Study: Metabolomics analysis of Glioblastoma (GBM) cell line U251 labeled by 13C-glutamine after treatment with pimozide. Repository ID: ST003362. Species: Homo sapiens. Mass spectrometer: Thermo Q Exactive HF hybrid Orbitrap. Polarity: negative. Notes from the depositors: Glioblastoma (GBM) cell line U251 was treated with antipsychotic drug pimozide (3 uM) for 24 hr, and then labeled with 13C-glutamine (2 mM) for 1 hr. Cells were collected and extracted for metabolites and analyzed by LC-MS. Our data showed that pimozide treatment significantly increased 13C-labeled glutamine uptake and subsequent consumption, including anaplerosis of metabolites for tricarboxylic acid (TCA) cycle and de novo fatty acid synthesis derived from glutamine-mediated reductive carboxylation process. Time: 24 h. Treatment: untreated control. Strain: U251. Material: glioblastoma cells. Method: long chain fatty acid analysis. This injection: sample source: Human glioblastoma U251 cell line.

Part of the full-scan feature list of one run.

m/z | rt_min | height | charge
423.008 | 11.19 | 7.8e4 | -
619.022 | 11.19 | 9.0e4 | -
662.416 | 11.20 | 2.2e5 | -
377.291 | 11.20 | 7.9e4 | -
363.276 | 11.20 | 7.7e4 | -
636.391 | 11.20 | 2.6e5 | -
480.269 | 11.20 | 1.9e5 | 1
228.991 | 11.20 | 8.1e4 | -
509.756 | 11.21 | 1.4e5 | -
736.520 | 11.21 | 1.3e5 | 1
484.365 | 11.21 | 5.5e5 | 1
515.762 | 11.21 | 3.1e5 | 2
662.406 | 11.21 | 2.5e5 | 1
267.197 | 11.21 | 1.0e5 | -
635.337 | 11.21 | 8.7e4 | -
508.754 | 11.21 | 5.0e5 | 2
648.350 | 11.21 | 4.9e5 | -
283.228 | 11.21 | 2.2e5 | -
556.318 | 11.21 | 1.9e5 | -
424.343 | 11.21 | 1.5e5 | -
340.250 | 11.21 | 8.0e4 | -
506.325 | 11.21 | 4.2e5 | 1
769.431 | 11.21 | 1.3e5 | 2
634.332 | 11.22 | 2.4e5 | -
610.375 | 11.22 | 2.2e5 | 1
372.276 | 11.22 | 8.1e4 | -
662.360 | 11.22 | 1.2e5 | -
776.439 | 11.22 | 7.8e4 | 2
522.770 | 11.22 | 1.0e5 | -
649.354 | 11.22 | 1.6e5 | -
552.309 | 11.22 | 1.1e5 | -
223.171 | 11.23 | 1.7e5 | 1
512.336 | 11.23 | 5.7e5 | 1
291.058 | 11.23 | 1.5e5 | 1
614.348 | 11.23 | 3.6e5 | 1
628.364 | 11.23 | 2.6e5 | 1
196.385 | 11.23 | 7.7e4 | -
211.171 | 11.23 | 8.6e4 | -
292.138 | 11.24 | 8.2e4 | -
683.035 | 11.24 | 8.1e4 | -
327.254 | 11.24 | 4.6e5 | 1
554.348 | 11.24 | 2.4e5 | 1
247.171 | 11.24 | 9.7e4 | -
504.300 | 11.24 | 7.8e4 | -
285.244 | 11.25 | 1.5e5 | 1
583.337 | 11.25 | 9.2e4 | -
568.320 | 11.25 | 1.1e5 | -
365.119 | 11.25 | 9.7e4 | -
404.151 | 11.26 | 3.2e5 | 1
398.291 | 11.26 | 1.8e5 | 1
412.096 | 11.26 | 1.5e5 | -
394.175 | 11.27 | 8.6e4 | -
498.355 | 11.27 | 4.4e5 | -
622.373 | 11.27 | 3.2e5 | -
499.359 | 11.28 | 1.4e5 | -
582.374 | 11.28 | 1.7e5 | -
682.393 | 11.28 | 8.4e4 | -
295.228 | 11.28 | 2.0e5 | -
645.309 | 11.28 | 1.7e5 | -
293.212 | 11.28 | 8.4e4 | -
347.108 | 11.29 | 9.5e4 | -
675.475 | 11.29 | 1.7e5 | 1
665.398 | 11.29 | 9.4e4 | -
337.239 | 11.29 | 1.3e5 | -
555.293 | 11.30 | 2.5e5 | -
662.410 | 11.30 | 1.6e5 | 1
596.298 | 11.30 | 1.2e5 | -
592.354 | 11.30 | 9.0e4 | -
481.300 | 11.30 | 5.0e5 | -
395.292 | 11.30 | 2.0e5 | 1
610.316 | 11.30 | 1.2e5 | -
628.241 | 11.30 | 1.2e5 | -
521.333 | 11.30 | 9.6e4 | -
682.251 | 11.30 | 2.5e5 | -
421.145 | 11.30 | 1.5e5 | -
651.027 | 11.30 | 8.4e4 | -
624.309 | 11.31 | 1.5e5 | -
721.232 | 11.31 | 2.6e5 | 1
508.276 | 11.31 | 2.5e5 | 1
689.294 | 11.31 | 1.2e5 | 1
247.072 | 11.31 | 8.4e4 | -
319.228 | 11.32 | 1.6e5 | -
505.011 | 11.32 | 8.1e4 | -
386.291 | 11.32 | 4.3e5 | -
400.307 | 11.32 | 3.0e5 | -
703.311 | 11.32 | 1.9e5 | 1
249.580 | 11.32 | 1.4e5 | -
683.255 | 11.32 | 1.0e5 | -
419.302 | 11.33 | 2.4e5 | 1
267.158 | 11.33 | 2.4e5 | -
387.295 | 11.33 | 1.1e5 | -
552.273 | 11.33 | 4.2e5 | 1
328.099 | 11.33 | 2.6e5 | -
399.348 | 11.33 | 2.4e5 | 1
642.343 | 11.33 | 1.2e5 | 1
299.095 | 11.33 | 1.2e5 | -
437.291 | 11.33 | 1.1e5 | -
375.133 | 11.33 | 9.3e4 | -
281.174 | 11.33 | 2.4e5 | 1
433.317 | 11.33 | 2.0e5 | -
682.403 | 11.33 | 1.4e5 | -
305.023 | 11.33 | 9.3e4 | -
403.281 | 11.33 | 7.9e4 | -
701.426 | 11.34 | 2.9e5 | -
286.996 | 11.34 | 7.9e4 | -
757.335 | 11.34 | 3.3e5 | 1
702.390 | 11.34 | 1.3e5 | -
367.249 | 11.34 | 8.0e4 | -
568.283 | 11.34 | 2.0e5 | 2
675.376 | 11.34 | 1.4e5 | 1
361.117 | 11.34 | 8.1e4 | -
322.124 | 11.34 | 2.8e5 | -
542.289 | 11.34 | 2.8e5 | 1
639.399 | 11.34 | 2.1e5 | 1
767.407 | 11.34 | 1.0e5 | 1
575.291 | 11.34 | 9.8e4 | 2
781.423 | 11.34 | 8.2e4 | -
223.020 | 11.35 | 7.9e4 | -
355.249 | 11.35 | 1.0e5 | -
384.275 | 11.35 | 1.2e5 | -
285.243 | 11.35 | 7.7e4 | -
459.230 | 11.36 | 8.7e4 | -
386.237 | 11.37 | 2.6e5 | 1
648.391 | 11.37 | 1.7e5 | 1
566.290 | 11.37 | 1.2e5 | 1
504.309 | 11.37 | 8.7e4 | -
407.189 | 11.37 | 1.2e5 | -
615.317 | 11.37 | 1.1e5 | -
523.348 | 11.37 | 2.3e5 | -
546.282 | 11.37 | 7.9e4 | -
399.275 | 11.37 | 1.0e5 | 1
401.255 | 11.38 | 9.5e4 | -
466.294 | 11.38 | 3.9e5 | 1
509.333 | 11.38 | 2.6e5 | 1
662.407 | 11.38 | 1.9e5 | 1
443.385 | 11.38 | 8.6e4 | -
425.110 | 11.38 | 1.6e5 | -
429.370 | 11.39 | 1.5e5 | 1
294.244 | 11.39 | 1.4e5 | 1
354.265 | 11.39 | 8.3e4 | -
519.149 | 11.39 | 3.1e5 | 1
340.250 | 11.39 | 1.3e5 | -
612.387 | 11.39 | 8.5e4 | -
609.307 | 11.39 | 1.4e5 | 1
610.420 | 11.39 | 1.3e5 | 1
598.371 | 11.40 | 1.2e5 | 1
502.294 | 11.40 | 8.6e4 | -
293.212 | 11.40 | 2.0e5 | -
739.414 | 11.40 | 1.2e5 | 1
257.212 | 11.41 | 4.1e5 | 1
499.166 | 11.41 | 2.8e5 | 1
383.208 | 11.41 | 2.3e5 | 1
725.399 | 11.41 | 9.5e4 | 1
254.080 | 11.41 | 9.2e4 | 2
311.222 | 11.41 | 9.1e4 | -
328.184 | 11.41 | 8.4e4 | -
397.224 | 11.41 | 3.0e5 | 1
267.197 | 11.41 | 2.1e5 | 1
530.288 | 11.41 | 8.6e4 | -
216.854 | 11.41 | 2.1e5 | -
592.363 | 11.42 | 1.0e5 | 1
580.363 | 11.43 | 5.3e5 | 1
283.228 | 11.43 | 2.3e5 | 1
567.348 | 11.43 | 2.1e5 | -
407.230 | 11.43 | 1.4e5 | -
554.345 | 11.44 | 2.8e5 | 1
356.280 | 11.44 | 9.2e4 | -
524.290 | 11.44 | 4.5e5 | 1
568.359 | 11.44 | 2.3e5 | 1
419.302 | 11.44 | 1.4e5 | -
433.318 | 11.44 | 1.4e5 | -
544.265 | 11.44 | 3.5e5 | -
342.266 | 11.44 | 1.3e5 | -
552.310 | 11.44 | 2.1e5 | 1
516.310 | 11.44 | 1.7e5 | 1
477.262 | 11.44 | 9.0e4 | -
622.211 | 11.45 | 2.0e5 | -
495.272 | 11.45 | 1.7e5 | -
341.189 | 11.45 | 3.7e5 | 1
390.179 | 11.46 | 3.8e5 | -
404.151 | 11.46 | 9.4e4 | -
409.228 | 11.46 | 1.0e5 | -
688.354 | 11.46 | 7.8e4 | -
379.147 | 11.46 | 1.2e5 | -
433.204 | 11.47 | 9.0e4 | -
602.427 | 11.47 | 7.9e4 | -
328.232 | 11.47 | 3.2e5 | -
383.292 | 11.47 | 2.1e5 | -
687.351 | 11.47 | 1.5e5 | -
386.177 | 11.47 | 1.4e5 | -
319.228 | 11.47 | 1.3e5 | -
545.268 | 11.47 | 1.1e5 | -
701.026 | 11.47 | 8.3e4 | -
329.235 | 11.47 | 8.6e4 | -
533.290 | 11.48 | 1.4e5 | 1
665.293 | 11.48 | 3.4e5 | 1
680.312 | 11.48 | 1.4e5 | -
372.277 | 11.48 | 9.0e4 | -
391.307 | 11.48 | 2.0e5 | -
377.291 | 11.48 | 1.8e5 | -
